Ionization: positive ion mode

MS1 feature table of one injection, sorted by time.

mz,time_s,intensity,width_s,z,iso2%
769.888,174,6.6e3,2,2,-
408.210,174,9.6e3,1,-,-
416.943,174,6.1e3,2,2,-
542.940,174,3.3e4,3,3,-
520.332,174,2.1e4,2,-,-
525.282,174,1.4e4,1,-,-
462.744,174,1.3e4,2,-,-
553.325,174,9.8e3,2,2,-
592.640,175,1.8e4,2,3,-
591.788,175,2.2e4,2,2,-
394.860,175,2.1e4,2,3,-
572.813,176,4.7e4,2,2,-
331.649,176,4.2e4,2,2,-
394.865,176,1.9e4,2,3,-
583.801,176,1.6e4,2,2,-
462.906,176,1.3e4,2,-,-
304.211,176,2.4e4,2,1,-
443.177,176,1.1e4,1,-,-
409.455,176,6.3e3,2,-,-
441.185,176,2.3e4,3,-,-
591.280,176,2.0e4,2,-,-
634.072,176,1.4e4,2,2,-
541.286,176,1.2e4,2,2,-
798.426,176,9.5e3,2,2,-
396.957,176,8.3e3,2,-,-
507.462,176,7.0e3,2,-,-
474.291,177,2.0e4,2,1,-
632.322,177,1.3e4,2,3,-
634.320,177,1.2e4,2,-,-
396.704,177,7.8e3,2,-,-
633.823,177,7.4e3,3,1,-
315.116,177,7.4e3,2,2,-
655.081,177,1.2e4,2,2,-
578.951,177,1.0e4,2,3,-
434.468,177,8.8e3,2,-,-
434.714,177,6.9e3,2,-,-
412.177,177,6.2e3,2,-,-
346.148,177,3.8e4,2,-,-
448.426,177,3.7e4,2,3,-
598.778,177,3.1e4,2,2,-
690.784,177,3.0e4,2,2,-
442.539,177,2.4e4,2,3,-
626.804,177,2.0e4,2,2,-
473.509,177,1.7e4,2,3,-
682.803,177,1.6e4,2,2,-
709.759,177,1.2e4,2,2,-
455.536,177,1.0e4,2,3,-
411.837,177,1.0e4,2,-,-
654.831,177,8.5e3,2,2,-
701.772,177,8.2e3,2,2,-
663.299,177,8.0e3,2,2,-
599.837,177,7.9e3,2,1,-
563.264,177,7.7e3,1,-,-
355.385,177,7.5e3,2,-,-
434.218,177,6.7e3,2,-,-
554.066,177,6.3e3,1,-,-
449.211,178,3.4e4,3,-,-
674.033,178,6.8e3,2,-,-
505.776,178,1.3e4,2,-,-
505.526,178,1.1e4,2,2,-
648.799,178,8.5e3,2,2,-
544.270,178,4.5e4,2,2,-
725.352,178,2.7e4,2,3,-
382.141,178,1.5e4,2,1,-
545.021,178,1.5e4,2,-,-
554.010,178,1.1e4,2,2,-
553.753,178,9.0e3,2,2,-
279.171,178,4.9e4,2,-,-
564.359,178,1.5e4,2,1,-
120.080,178,1.0e4,2,-,-
569.313,178,9.1e3,2,-,-
522.206,179,3.8e4,2,2,-
503.228,179,1.8e4,2,2,-
276.126,179,1.7e4,2,-,-
348.473,179,1.3e4,2,3,-
514.221,179,1.1e4,2,-,-
476.229,179,1.1e4,1,-,-
734.347,179,9.8e3,2,2,-
634.304,179,7.0e3,1,-,-
381.846,179,7.0e3,2,-,-
541.180,179,7.0e3,2,2,-
621.650,179,4.3e4,2,3,-
441.399,179,2.2e4,2,-,-
498.022,179,2.1e4,2,-,-
497.772,179,1.7e4,2,2,-
503.233,179,1.6e4,2,2,-
475.269,179,1.1e4,2,2,-
427.188,179,1.0e4,1,-,-
475.979,179,8.3e3,2,2,-
663.359,179,7.6e3,2,3,-
374.229,179,7.6e3,2,-,-
666.151,179,3.1e4,2,-,-
405.524,179,2.9e4,2,3,-
555.458,179,2.5e4,2,3,-
666.952,179,2.1e4,2,-,-
459.483,179,2.0e4,2,-,-
459.231,179,1.9e4,2,2,-
535.608,179,1.5e4,2,3,-
452.882,179,1.4e4,2,3,-
832.678,179,1.3e4,2,-,-
